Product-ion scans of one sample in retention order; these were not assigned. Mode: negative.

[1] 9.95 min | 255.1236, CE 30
255.0868 (1), 255.1230 (1), 255.1617 (1), 255.1967 (12), 255.2325 (100), 255.2599 (2)

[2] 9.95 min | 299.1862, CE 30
59.0140 (74), 76.9712 (23), 87.0089 (78), 157.9242 (31), 217.0027 (59), 295.3336 (25), 299.1882 (100)

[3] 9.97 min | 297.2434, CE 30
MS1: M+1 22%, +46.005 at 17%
294.1321 (4), 297.2437 (100)

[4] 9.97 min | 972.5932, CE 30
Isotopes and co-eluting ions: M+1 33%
115.1102 (7), 126.8111 (7), 127.6483 (7), 141.0168 (100), 529.1106 (8)

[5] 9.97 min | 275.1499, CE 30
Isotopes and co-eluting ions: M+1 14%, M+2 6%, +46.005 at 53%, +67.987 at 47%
59.0138 (100), 78.9685 (32), 83.0613 (28), 87.0087 (35), 99.0444 (50), 109.0124 (27), 143.0710 (55), 169.1954 (28), 275.1532 (94)

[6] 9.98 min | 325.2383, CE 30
281.2107 (77), 325.2391 (100)

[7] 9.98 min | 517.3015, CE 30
57.0347 (35), 59.0139 (100), 85.6435 (34), 110.0999 (31), 230.5714 (32)

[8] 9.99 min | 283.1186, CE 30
99.0449 (100)

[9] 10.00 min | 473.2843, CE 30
59.0137 (31), 87.0089 (8), 97.0651 (8), 473.2823 (100)

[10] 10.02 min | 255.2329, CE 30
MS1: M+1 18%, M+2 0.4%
87.0084 (1), 255.2325 (100)

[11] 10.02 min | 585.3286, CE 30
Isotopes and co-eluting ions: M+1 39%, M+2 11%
159.0847 (100), 160.0861 (2)

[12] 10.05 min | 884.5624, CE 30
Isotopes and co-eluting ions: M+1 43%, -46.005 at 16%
94.8950 (5), 141.0168 (100), 303.2360 (7), 409.9216 (6)

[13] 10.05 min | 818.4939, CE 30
196.0392 (7), 255.2322 (56), 257.2277 (15), 267.8129 (6), 301.2171 (100), 302.2196 (12), 432.0401 (6), 452.2805 (12), 731.4515 (6), 736.4913 (18), 737.4935 (9)

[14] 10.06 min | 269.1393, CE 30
72.9929 (100)

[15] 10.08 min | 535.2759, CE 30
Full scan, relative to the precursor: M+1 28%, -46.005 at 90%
59.0139 (100), 60.2210 (35), 83.3812 (31), 156.3468 (34), 373.9337 (35)

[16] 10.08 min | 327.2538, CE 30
59.0140 (39), 60.9728 (18), 87.0090 (18), 99.0458 (20), 231.7858 (15), 283.1531 (17), 327.2573 (100)

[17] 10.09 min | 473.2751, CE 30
59.0138 (100), 75.9921 (20), 142.0872 (20), 360.3233 (20)

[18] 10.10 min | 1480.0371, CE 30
255.2330 (43), 257.2282 (12), 301.2171 (100), 452.2786 (10), 708.4866 (7), 736.4911 (40), 1047.0039 (6)

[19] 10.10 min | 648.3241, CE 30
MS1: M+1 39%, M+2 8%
118.0817 (74), 122.8416 (75), 342.9234 (77), 490.5270 (100)

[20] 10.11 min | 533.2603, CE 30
57.0348 (68), 59.0139 (97), 83.9475 (88), 97.0658 (100), 113.9131 (63), 216.7967 (65), 283.2169 (72), 352.0503 (80)

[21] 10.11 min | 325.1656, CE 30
53.8564 (73), 57.6689 (100)

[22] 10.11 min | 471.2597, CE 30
59.0138 (100), 247.8208 (22)

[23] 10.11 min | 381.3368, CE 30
127.1942 (12), 157.4091 (15), 172.2693 (15), 197.7297 (15), 381.3349 (100)

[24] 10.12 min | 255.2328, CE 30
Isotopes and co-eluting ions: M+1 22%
101.8808 (1), 255.2324 (100)

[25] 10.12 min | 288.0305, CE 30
59.0138 (100), 99.0458 (2), 185.9636 (6), 203.9729 (11), 227.9731 (12), 228.9805 (4), 256.3167 (2)

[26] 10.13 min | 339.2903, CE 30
65.0095 (93), 188.1824 (88), 237.9647 (100)

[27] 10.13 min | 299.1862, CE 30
59.0140 (58), 71.9664 (23), 87.0088 (45), 281.2065 (27), 299.1882 (100)

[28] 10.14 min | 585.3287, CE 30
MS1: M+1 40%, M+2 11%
159.0847 (100), 160.0868 (25), 161.0804 (18)

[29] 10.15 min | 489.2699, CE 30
59.0140 (100), 87.0087 (68), 118.8622 (50), 305.7631 (47)

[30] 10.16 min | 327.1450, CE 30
51.9069 (45), 59.0139 (100), 90.8641 (39), 113.0612 (54), 226.2706 (38), 309.2471 (42)

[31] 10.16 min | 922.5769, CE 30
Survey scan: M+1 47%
105.6726 (7), 117.6140 (8), 118.6803 (7), 130.3855 (7), 141.0170 (100), 177.7144 (8), 194.0100 (7), 277.2171 (9), 315.5512 (7)

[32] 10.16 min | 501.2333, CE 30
59.0139 (36), 113.0613 (10), 295.7386 (11), 501.2331 (100)

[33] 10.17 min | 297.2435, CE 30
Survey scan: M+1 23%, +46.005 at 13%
282.8112 (4), 297.2440 (100)

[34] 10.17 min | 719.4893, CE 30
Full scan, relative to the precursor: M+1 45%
76.5875 (83), 82.8569 (94), 99.2183 (92), 109.7165 (100), 127.3409 (88)

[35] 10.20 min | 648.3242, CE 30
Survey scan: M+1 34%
108.0797 (100), 259.2678 (80), 398.9119 (84), 407.0195 (84)

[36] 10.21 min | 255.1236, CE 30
255.1239 (1), 255.1626 (1), 255.1971 (12), 255.2324 (100), 255.2600 (2)

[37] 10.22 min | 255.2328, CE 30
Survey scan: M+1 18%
87.0086 (1), 255.2325 (100)

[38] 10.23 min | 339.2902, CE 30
78.0946 (8), 143.9829 (7), 160.0710 (7), 299.0312 (9), 335.6699 (7), 339.2879 (100)

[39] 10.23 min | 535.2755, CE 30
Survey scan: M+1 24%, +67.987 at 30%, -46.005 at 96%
57.0347 (57), 59.0140 (100), 65.0199 (58), 113.0250 (52), 131.1160 (49), 136.9976 (62), 229.9417 (54), 533.7651 (55)

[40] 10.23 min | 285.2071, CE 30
57.0347 (26), 59.0139 (51), 87.0088 (35), 177.1227 (19), 225.8781 (19), 285.2050 (100)

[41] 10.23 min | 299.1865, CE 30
59.0139 (84), 80.9740 (26), 87.0087 (48), 217.0031 (27), 299.1892 (100)

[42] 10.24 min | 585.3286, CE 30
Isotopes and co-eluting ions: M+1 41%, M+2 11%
159.0848 (100), 160.0868 (3)

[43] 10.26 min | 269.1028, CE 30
269.1038 (15), 269.1396 (12), 269.1759 (23), 269.2126 (99), 269.2495 (100)

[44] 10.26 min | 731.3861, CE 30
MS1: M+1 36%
109.7870 (53), 145.0506 (100)

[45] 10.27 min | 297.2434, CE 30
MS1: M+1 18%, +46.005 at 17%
136.8752 (4), 297.2436 (100)

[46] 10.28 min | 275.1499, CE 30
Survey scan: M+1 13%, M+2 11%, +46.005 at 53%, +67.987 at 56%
59.0139 (100), 87.0087 (36), 99.1275 (35), 143.0715 (43), 275.1521 (89)

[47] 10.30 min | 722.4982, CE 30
80.4992 (97), 88.8829 (85), 98.1968 (86), 490.0233 (100)

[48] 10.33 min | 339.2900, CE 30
62.9800 (8), 98.1149 (7), 339.2856 (100)

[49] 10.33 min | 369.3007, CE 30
59.0141 (100), 95.0859 (50), 187.0350 (52)

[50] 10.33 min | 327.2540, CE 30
59.0140 (45), 113.0612 (21), 159.0905 (15), 169.0931 (15), 309.2447 (35), 327.2567 (100)

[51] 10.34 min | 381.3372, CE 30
53.7981 (12), 64.4226 (14), 68.3530 (13), 80.7376 (14), 107.0381 (12), 381.3347 (100)

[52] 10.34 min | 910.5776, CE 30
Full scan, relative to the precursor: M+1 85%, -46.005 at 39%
110.2708 (8), 141.0168 (100), 559.0320 (8)

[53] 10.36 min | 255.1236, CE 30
211.1324 (70), 255.1238 (100)

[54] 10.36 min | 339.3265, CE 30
52.3696 (14), 60.1177 (13), 61.5357 (14), 81.2941 (14), 88.5400 (15), 120.4271 (14), 216.8924 (13), 269.4276 (16), 339.3299 (100)

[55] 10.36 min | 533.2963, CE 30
59.0138 (100), 97.0659 (73), 99.0455 (52), 450.7708 (54), 467.2299 (47), 500.6777 (45)

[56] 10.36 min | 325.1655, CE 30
307.2252 (92), 325.1666 (100)

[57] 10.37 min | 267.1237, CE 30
186.0318 (100)

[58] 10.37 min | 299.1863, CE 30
59.0139 (39), 87.0088 (37), 217.0031 (27), 299.1890 (100)

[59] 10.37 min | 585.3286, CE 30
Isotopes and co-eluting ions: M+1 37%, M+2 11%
159.0848 (100), 160.0867 (3)

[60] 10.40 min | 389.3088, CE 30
57.9654 (5), 59.0138 (100), 67.5847 (5), 80.7164 (5), 87.0090 (7), 363.6381 (5)

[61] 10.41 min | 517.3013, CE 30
59.0138 (100), 72.8157 (36), 85.5453 (43), 104.7426 (34), 127.0760 (48), 225.3536 (35), 324.9384 (34)

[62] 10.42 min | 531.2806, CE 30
59.0138 (100), 62.9051 (64), 115.9365 (60), 236.9726 (52)

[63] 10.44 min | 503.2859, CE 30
59.0141 (100), 113.0611 (68), 137.9939 (36), 490.2939 (44)

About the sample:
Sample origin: Caenorhabditis elegans
Mass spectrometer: Thermo Orbitrap ID-X Tribrid
Study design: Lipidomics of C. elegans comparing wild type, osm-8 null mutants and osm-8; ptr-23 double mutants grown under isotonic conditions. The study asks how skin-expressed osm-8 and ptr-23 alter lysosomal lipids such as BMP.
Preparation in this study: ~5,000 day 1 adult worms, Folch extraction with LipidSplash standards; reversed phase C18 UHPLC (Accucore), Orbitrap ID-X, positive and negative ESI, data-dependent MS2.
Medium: NGM plates with OP50, 51 mM NaCl
Material: whole worms (day 1 adults)
Method: negative mode lipidomics, C18
Genotype: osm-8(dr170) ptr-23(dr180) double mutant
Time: day 1 adult
Data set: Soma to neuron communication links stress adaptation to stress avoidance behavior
